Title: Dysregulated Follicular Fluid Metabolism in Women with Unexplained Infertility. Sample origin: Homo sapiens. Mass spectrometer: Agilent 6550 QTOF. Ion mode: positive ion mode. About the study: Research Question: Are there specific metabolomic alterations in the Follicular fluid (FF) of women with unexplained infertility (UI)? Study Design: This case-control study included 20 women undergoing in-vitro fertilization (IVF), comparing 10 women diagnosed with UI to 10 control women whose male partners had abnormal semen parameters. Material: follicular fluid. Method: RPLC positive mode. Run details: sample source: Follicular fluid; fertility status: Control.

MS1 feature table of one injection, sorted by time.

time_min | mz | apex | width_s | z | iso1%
5.92 | 228.1181 | 1.9e3 | 20 | - | -
5.92 | 835.4546 | 1.8e3 | 16 | - | -
5.98 | 389.2467 | 1.5e4 | 13 | - | -
5.98 | 209.1090 | 1.3e4 | 28 | 1 | 17
5.98 | 770.4783 | 1.1e4 | 20 | 2 | 106
5.98 | 460.2074 | 9.3e3 | 29 | 1 | 25
5.98 | 789.4598 | 6.6e3 | 23 | 1 | 44
5.98 | 414.2648 | 5.1e3 | 23 | - | -
5.98 | 199.6156 | 4.3e3 | 23 | 2 | 41
5.98 | 348.2587 | 3.9e3 | 29 | - | -
5.98 | 958.1019 | 3.7e3 | 17 | 2 | 119
5.98 | 450.3457 | 3.3e3 | 83 | - | -
5.98 | 493.3318 | 2.4e3 | 34 | - | -
5.98 | 403.2195 | 2.4e3 | 23 | - | -
5.98 | 413.1328 | 2.2e3 | 26 | - | -
5.98 | 228.6353 | 2.0e3 | 17 | - | -
6.04 | 425.1518 | 1.5e4 | 68 | 1 | 23
6.04 | 430.2924 | 1.3e4 | 28 | - | -
6.04 | 293.1831 | 1.2e4 | 23 | - | -
6.04 | 273.1815 | 1.0e4 | 26 | 1 | 24
6.04 | 413.2684 | 8.1e3 | 13 | - | -
6.04 | 654.3384 | 7.8e3 | 19 | 1 | 44
6.04 | 434.3085 | 6.0e3 | 36 | - | -
6.04 | 450.1789 | 5.6e3 | 38 | 1 | 32
6.04 | 387.2395 | 5.0e3 | 20 | 2 | 57
6.04 | 441.1447 | 2.9e3 | 38 | - | -
6.04 | 507.3468 | 1.9e3 | 23 | - | -
6.09 | 300.1963 | 9.5e3 | 33 | - | -
6.09 | 446.2913 | 9.1e3 | 16 | - | -
6.09 | 493.2667 | 7.4e3 | 20 | 1 | 28
6.09 | 228.2294 | 6.9e3 | 22 | - | -
6.09 | 451.2458 | 5.6e3 | 16 | - | -
6.09 | 449.2341 | 5.4e3 | 40 | - | -
6.09 | 600.3871 | 5.0e3 | 24 | - | -
6.09 | 372.7132 | 4.5e3 | 28 | 2 | 68
6.09 | 585.2639 | 3.6e3 | 25 | - | -
6.09 | 136.1105 | 3.4e3 | 41 | - | -
6.09 | 235.1298 | 3.2e3 | 126 | - | -
6.09 | 469.3167 | 2.5e3 | 38 | - | -
6.09 | 301.0716 | 2.4e3 | 13 | - | -
6.14 | 340.2478 | 1.3e4 | 34 | 1 | 23
6.14 | 498.3956 | 1.2e4 | 16 | - | -
6.14 | 449.3428 | 1.1e4 | 86 | - | -
6.14 | 283.1142 | 8.0e3 | 66 | - | -
6.14 | 725.5130 | 3.6e3 | 26 | - | -
6.14 | 513.1883 | 3.5e3 | 22 | - | -
6.14 | 785.4638 | 3.5e3 | 16 | - | -
6.14 | 620.2937 | 3.0e3 | 23 | - | -
6.14 | 635.3601 | 2.9e3 | 21 | - | -
6.14 | 491.3175 | 2.7e3 | 40 | - | -
6.14 | 150.1255 | 2.4e3 | 12 | - | -
6.14 | 445.2999 | 2.2e3 | 16 | - | -
6.14 | 183.1143 | 2.1e3 | 18 | - | -
6.14 | 508.2343 | 1.7e3 | 12 | - | -
6.19 | 295.2018 | 1.6e4 | 34 | 1 | 25
6.19 | 473.2142 | 1.2e4 | 31 | - | -
6.19 | 465.2611 | 1.1e4 | 13 | - | -
6.19 | 325.2234 | 1.0e4 | 15 | - | -
6.19 | 443.2827 | 7.7e3 | 16 | - | -
6.19 | 449.2657 | 7.6e3 | 13 | - | -
6.19 | 271.0754 | 6.6e3 | 47 | - | -
6.19 | 560.3278 | 5.6e3 | 13 | - | -
6.19 | 427.2822 | 4.6e3 | 13 | - | -
6.19 | 683.4208 | 4.4e3 | 21 | 1 | 48
6.19 | 384.2692 | 3.6e3 | 12 | - | -
6.19 | 699.3988 | 3.5e3 | 13 | - | -
6.19 | 237.1590 | 2.8e3 | 12 | - | -
6.19 | 564.3029 | 2.6e3 | 18 | - | -
6.19 | 807.4469 | 2.4e3 | 13 | - | -
6.19 | 364.0525 | 2.1e3 | 30 | - | -
6.19 | 259.1665 | 2.1e3 | 27 | - | -
6.19 | 349.1917 | 1.7e3 | 35 | - | -
6.24 | 579.1959 | 9.0e3 | 21 | 1 | 34
6.24 | 411.2442 | 6.4e3 | 27 | - | -
6.24 | 394.2280 | 6.0e3 | 21 | - | -
6.24 | 283.1840 | 4.7e3 | 43 | - | -
6.24 | 369.1773 | 4.5e3 | 21 | - | -
6.24 | 427.2424 | 4.1e3 | 27 | - | -
6.24 | 457.2378 | 4.0e3 | 30 | - | -
6.24 | 304.1514 | 3.4e3 | 12 | - | -
6.24 | 490.1999 | 3.2e3 | 27 | - | -
6.24 | 589.1502 | 3.2e3 | 21 | - | -
6.24 | 228.1926 | 3.0e3 | 36 | - | -
6.24 | 411.1645 | 2.8e3 | 24 | - | -
6.24 | 254.1952 | 2.4e3 | 24 | - | -
6.24 | 217.1560 | 2.2e3 | 24 | - | -
6.24 | 197.1293 | 2.1e3 | 25 | - | -
6.24 | 270.1917 | 1.8e3 | 21 | - | -
6.24 | 465.3047 | 1.8e3 | 38 | - | -
6.24 | 637.1531 | 1.8e3 | 12 | - | -
6.24 | 429.2381 | 1.7e3 | 12 | - | -
6.30 | 455.2751 | 1.4e4 | 27 | 1 | 26
6.30 | 599.3834 | 1.4e4 | 24 | - | -
6.30 | 474.3215 | 1.3e4 | 15 | - | -
6.30 | 535.2335 | 1.1e4 | 18 | 1 | 31
6.30 | 390.2700 | 1.0e4 | 30 | - | -
6.30 | 355.2188 | 9.6e3 | 27 | - | -
6.30 | 479.2778 | 8.8e3 | 15 | - | -
6.30 | 287.0946 | 5.7e3 | 27 | - | -
6.30 | 155.0687 | 5.6e3 | 39 | - | -
6.30 | 622.3086 | 5.4e3 | 27 | 1 | 48
6.30 | 588.1438 | 3.9e3 | 21 | - | -
6.30 | 155.1042 | 3.0e3 | 39 | - | -
6.30 | 458.3241 | 2.9e3 | 30 | - | -
6.30 | 631.1373 | 2.8e3 | 15 | - | -
6.30 | 205.1558 | 2.6e3 | 21 | - | -
6.30 | 458.2422 | 2.4e3 | 18 | - | -
6.30 | 161.0939 | 2.4e3 | 43 | - | -
6.30 | 601.3655 | 2.3e3 | 15 | - | -
6.30 | 229.1783 | 2.2e3 | 27 | - | -
6.30 | 291.1171 | 1.7e3 | 15 | - | -
6.30 | 181.0973 | 1.4e3 | 15 | - | -
6.34 | 384.7683 | 7.5e3 | 27 | 2 | 68
6.34 | 291.1921 | 6.9e3 | 39 | - | -
6.34 | 350.1700 | 6.2e3 | 27 | - | -
6.34 | 490.3171 | 5.9e3 | 18 | - | -
6.34 | 434.7753 | 3.8e3 | 19 | - | -
6.34 | 362.2634 | 3.5e3 | 24 | - | -
6.34 | 488.3010 | 3.4e3 | 15 | - | -
6.34 | 352.1666 | 2.6e3 | 18 | - | -
6.34 | 363.2098 | 2.1e3 | 20 | - | -
6.39 | 358.2535 | 1.4e4 | 17 | 1 | 25
6.39 | 109.0998 | 9.6e3 | 150 | - | -
6.39 | 488.3370 | 7.1e3 | 19 | - | -
6.39 | 428.2776 | 6.3e3 | 27 | - | -
6.39 | 251.0445 | 5.4e3 | 30 | - | -
6.39 | 447.2884 | 5.0e3 | 13 | - | -
6.39 | 277.1784 | 4.4e3 | 26 | - | -
6.39 | 425.3073 | 4.1e3 | 11 | - | -
6.39 | 309.1998 | 4.0e3 | 48 | - | -
6.39 | 561.2473 | 3.3e3 | 21 | - | -
6.39 | 381.1854 | 3.3e3 | 24 | - | -
6.39 | 485.2809 | 2.7e3 | 24 | - | -
6.39 | 413.2615 | 2.5e3 | 45 | - | -
6.39 | 249.1112 | 2.4e3 | 27 | - | -
6.39 | 289.1742 | 2.2e3 | 30 | - | -
6.45 | 503.3011 | 1.5e4 | 10 | - | -
6.45 | 330.2599 | 1.2e4 | 30 | - | -
6.45 | 463.2963 | 1.1e4 | 28 | 1 | 28
6.45 | 504.3312 | 9.8e3 | 27 | 1 | 27
6.45 | 604.3475 | 7.7e3 | 12 | - | -
6.45 | 308.1931 | 6.9e3 | 30 | - | -
6.45 | 230.2448 | 6.5e3 | 40 | - | -
6.45 | 453.1644 | 6.2e3 | 30 | 1 | 31
6.45 | 509.2863 | 5.6e3 | 12 | - | -
6.45 | 106.0661 | 4.8e3 | 27 | - | -
6.49 | 624.3157 | 1.6e4 | 20 | 1 | 29
6.49 | 596.2853 | 1.2e4 | 20 | 1 | 30
6.49 | 135.0789 | 1.2e4 | 34 | - | -
6.49 | 281.1351 | 1.1e4 | 30 | - | -
6.49 | 518.3473 | 9.9e3 | 15 | - | -
6.49 | 571.3160 | 8.3e3 | 24 | 1 | 35
6.49 | 474.2791 | 7.9e3 | 30 | - | -
6.49 | 201.0440 | 6.4e3 | 27 | - | -
6.49 | 103.0529 | 6.4e3 | 70 | - | -
6.49 | 408.2190 | 6.3e3 | 143 | 1 | 35
6.49 | 295.1143 | 5.0e3 | 30 | - | -
6.49 | 486.2627 | 4.8e3 | 26 | 1 | 39
6.49 | 363.1798 | 4.5e3 | 62 | - | -
6.49 | 149.0943 | 4.3e3 | 33 | - | -
6.49 | 133.0635 | 3.5e3 | 88 | - | -
6.49 | 104.0602 | 3.1e3 | 20 | - | -
6.49 | 502.3510 | 3.0e3 | 15 | - | -
6.49 | 473.2593 | 3.0e3 | 21 | - | -
6.49 | 354.0678 | 2.6e3 | 88 | - | -
6.49 | 316.1789 | 2.5e3 | 14 | - | -
6.49 | 249.1094 | 2.4e3 | 39 | - | -
6.49 | 374.2408 | 2.3e3 | 17 | - | -
6.49 | 112.9979 | 2.0e3 | 33 | - | -
6.55 | 448.2308 | 1.0e4 | 39 | - | -
6.55 | 418.2236 | 8.6e3 | 60 | - | -
6.55 | 523.3048 | 5.9e3 | 11 | - | -
6.55 | 163.1460 | 2.9e3 | 63 | - | -
6.55 | 267.1883 | 2.4e3 | 36 | - | -
6.55 | 191.0118 | 1.9e3 | 33 | - | -
6.59 | 343.2900 | 1.4e4 | 30 | - | -
6.59 | 331.1273 | 1.3e4 | 24 | 1 | 18
6.59 | 532.3621 | 6.9e3 | 15 | - | -
6.59 | 403.1706 | 5.7e3 | 30 | - | -
6.59 | 538.3303 | 3.6e3 | 19 | - | -
6.59 | 177.0670 | 3.2e3 | 65 | - | -
6.59 | 244.2233 | 2.9e3 | 18 | - | -
6.59 | 193.1195 | 2.8e3 | 39 | - | -
6.59 | 250.0933 | 2.0e3 | 18 | - | -
6.59 | 181.1564 | 1.8e3 | 30 | - | -
6.64 | 555.1779 | 1.4e4 | 21 | 1 | 27
6.64 | 251.0667 | 1.0e4 | 28 | - | -
6.64 | 386.2853 | 9.3e3 | 39 | - | -
6.64 | 240.2291 | 8.6e3 | 33 | - | -
6.64 | 548.3565 | 8.5e3 | 25 | 1 | 25
6.64 | 267.1198 | 7.7e3 | 51 | - | -
6.64 | 200.1984 | 6.4e3 | 27 | - | -
6.64 | 243.2072 | 4.3e3 | 24 | - | -
6.64 | 301.2106 | 3.4e3 | 42 | - | -
6.64 | 275.1958 | 3.1e3 | 41 | - | -
6.64 | 272.2550 | 2.9e3 | 65 | - | -
6.64 | 237.1455 | 2.9e3 | 19 | - | -
6.64 | 188.0331 | 1.8e3 | 39 | - | -
6.70 | 223.0730 | 1.1e4 | 24 | - | -
6.70 | 325.1400 | 1.1e4 | 28 | 1 | 21
